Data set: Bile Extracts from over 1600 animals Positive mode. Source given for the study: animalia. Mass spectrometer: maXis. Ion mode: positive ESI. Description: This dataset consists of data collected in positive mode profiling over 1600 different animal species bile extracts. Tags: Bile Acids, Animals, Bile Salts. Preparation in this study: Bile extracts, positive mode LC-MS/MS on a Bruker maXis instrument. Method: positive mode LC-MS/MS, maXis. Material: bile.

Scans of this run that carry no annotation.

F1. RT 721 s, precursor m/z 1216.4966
small, 0-10%	226.958; 625.519; 626.522; 780.557; 783.584; 797.579; 836.611; 850.550; 877.570; 944.511; 944.556
large, 10-100%	146.983; 749.507; 750.502; 782.480; 782.568; 796.571; 808.576; 809.509; 809.586; 810.587; 876.566

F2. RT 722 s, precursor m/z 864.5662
small, 0-10%	226.955; 592.535; 615.541; 735.510; 749.501; 794.590; 798.576; 808.542; 809.577
large, 10-100%	146.981; 226.928; 270.978; 591.526; 613.514; 614.521; 737.429; 737.511; 738.504; 796.464; 796.574; 797.593; 808.572

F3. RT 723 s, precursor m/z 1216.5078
small, 0-10%	146.984; 465.236; 599.507; 603.515; 625.506; 749.412; 750.481; 750.520; 780.547; 808.325; 810.515; 877.550; 877.594; 944.557
large, 10-100%	749.505; 782.560; 783.574; 796.583; 808.587; 809.578; 810.584; 876.575

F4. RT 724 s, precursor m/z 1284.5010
small, 0-10%	146.944; 146.980; 421.227; 625.532; 626.515; 782.458; 784.568; 796.588; 808.377; 834.595; 850.303; 867.521; 945.556; 1012.578
large, 10-100%	749.501; 782.562; 783.575; 808.581; 809.587; 810.590; 876.564; 877.566

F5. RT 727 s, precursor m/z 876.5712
small, 0-10%	147.988; 465.229; 604.536; 605.535; 625.395; 627.528; 628.531; 750.377; 751.507; 808.394; 809.446; 810.487; 811.611
large, 10-100%	146.982; 603.536; 625.518; 626.515; 749.512; 750.516; 808.585; 809.585; 810.600

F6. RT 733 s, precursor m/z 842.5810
small, 0-10%	200.951; 227.956; 294.943; 404.903; 498.900; 566.891; 603.536; 608.879; 625.512; 626.518; 750.517; 782.567; 809.461
large, 10-100%	146.982; 184.073; 226.953; 362.924; 430.914; 749.506; 808.584; 809.591; 810.571

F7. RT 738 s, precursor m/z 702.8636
small, 0-10%	146.987; 185.080; 200.946; 226.878; 227.942; 294.932; 352.901; 362.852; 362.926; 362.996; 363.909; 364.854; 430.909; 577.511
large, 10-100%	158.965; 184.074; 226.951

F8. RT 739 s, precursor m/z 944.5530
small, 0-10%	158.962; 164.990; 200.951; 226.940; 226.958; 336.917; 472.899; 604.535; 626.516; 627.491; 749.385; 751.519; 809.370; 809.469
large, 10-100%	146.980; 603.515; 625.516; 749.508; 750.504; 808.582; 809.582; 810.587

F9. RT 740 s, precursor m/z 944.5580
small, 0-10%	147.987; 164.998; 280.890; 465.226; 604.543; 723.487; 750.420; 796.575
large, 10-100%	146.981; 158.968; 200.953; 226.954; 603.535; 625.507; 626.513; 749.507; 750.518; 751.521; 808.498; 808.587; 809.568; 810.579

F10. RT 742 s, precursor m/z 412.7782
small, 0-10%	124.999; 146.986; 165.000; 181.025; 184.071; 191.004; 216.979; 335.169; 339.178; 340.215; 341.228; 357.190; 357.234; 359.249; 360.225
large, 10-100%	163.014; 319.193; 337.202; 338.202; 339.216; 355.184; 355.222

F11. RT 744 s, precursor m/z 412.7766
small, 0-10%	125.002; 181.024; 184.073; 216.984; 258.048; 259.988; 320.194; 335.161; 337.119; 340.210; 341.224; 355.173; 355.213; 356.209; 357.221; 360.222
large, 10-100%	163.013; 319.193; 337.203; 338.210; 339.210; 359.245

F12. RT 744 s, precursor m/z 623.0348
small, 0-10%	204.975; 287.946; 290.919; 333.946; 349.949; 353.950; 457.982; 477.922; 496.010
large, 10-100%	289.943; 331.954; 351.962; 393.967; 413.980; 415.969; 455.984; 475.997; 477.990; 540.006; 541.013; 558.019; 623.033

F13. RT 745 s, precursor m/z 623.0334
small, 0-10%	125.993; 204.971; 289.938; 290.935; 309.955; 351.959; 393.946; 394.966; 395.973; 457.976; 478.977
large, 10-100%	331.957; 393.977; 413.976; 415.978; 455.986; 475.994; 477.986; 540.007; 541.013; 558.018; 623.031

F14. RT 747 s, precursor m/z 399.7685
small, 0-10%	149.990; 151.965; 247.936; 252.924; 313.215; 321.191; 357.184
large, 10-100%	115.963; 125.002; 133.969; 151.987; 163.018; 181.025; 184.071; 321.214; 331.214; 337.210; 339.223; 340.220; 341.221; 357.222; 358.233

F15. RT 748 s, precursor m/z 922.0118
small, 0-10%	184.073; 206.071; 243.177; 302.144; 337.268; 348.869; 522.468; 564.841; 635.745; 677.971
large, 10-100%	301.147; 922.012

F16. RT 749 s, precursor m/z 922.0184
small, 0-10%	111.077; 226.960; 236.937; 301.090; 302.151; 489.946; 626.472; 636.715; 653.411; 709.841; 789.986
large, 10-100%	301.142; 922.008

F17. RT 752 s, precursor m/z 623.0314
small, 0-10%	269.936; 274.934; 287.948; 289.942; 290.928; 291.938; 333.949; 457.984; 478.987; 559.026
large, 10-100%	331.951; 351.959; 393.969; 413.980; 415.972; 455.985; 475.994; 477.989; 540.006; 541.010; 558.017; 623.030

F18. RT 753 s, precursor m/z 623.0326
small, 0-10%	125.989; 287.948; 289.946; 291.941; 292.927; 311.945; 329.958; 351.957; 353.956; 457.977; 478.986; 541.012
large, 10-100%	331.952; 393.972; 413.976; 415.972; 455.992; 475.994; 477.990; 540.007; 558.016; 623.030

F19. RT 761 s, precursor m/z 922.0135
small, 0-10%	116.062; 122.996; 211.121; 242.026; 302.146; 368.996; 378.810; 469.348; 475.343; 524.861; 565.960; 602.183; 622.027; 640.858; 678.012; 790.004; 878.934; 909.448
large, 10-100%	301.134; 922.015

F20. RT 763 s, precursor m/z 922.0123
small, 0-10%	301.095; 302.137; 523.829; 565.945; 622.031; 644.015; 662.815; 677.852; 790.008; 890.523
large, 10-100%	301.133; 922.017

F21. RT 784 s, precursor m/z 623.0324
small, 0-10%	204.975; 289.943; 290.925; 333.948; 349.968; 351.962; 353.955; 373.962; 395.964; 457.979; 478.982
large, 10-100%	331.953; 393.970; 413.979; 415.971; 455.987; 475.995; 477.991; 540.005; 541.013; 558.017; 623.034

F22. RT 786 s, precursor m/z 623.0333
small, 0-10%	269.937; 289.944; 290.924; 309.952; 329.957; 351.958; 352.947; 353.956; 457.979; 478.984; 559.023
large, 10-100%	331.953; 393.971; 413.976; 415.972; 455.988; 475.992; 477.990; 540.006; 541.008; 558.017; 623.033

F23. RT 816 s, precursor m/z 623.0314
small, 0-10%	289.941; 290.927; 291.937; 352.946; 373.968; 395.967; 457.988; 478.986; 539.905; 559.023
large, 10-100%	331.954; 351.963; 393.972; 413.978; 415.973; 455.988; 475.995; 477.990; 540.007; 541.005; 558.018; 623.033

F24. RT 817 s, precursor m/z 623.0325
small, 0-10%	287.948; 289.943; 290.928; 291.940; 329.958; 351.961; 352.946; 353.959; 373.964; 457.985; 478.991
large, 10-100%	331.955; 393.971; 413.976; 415.971; 455.989; 475.993; 477.990; 540.006; 541.010; 558.017; 623.033
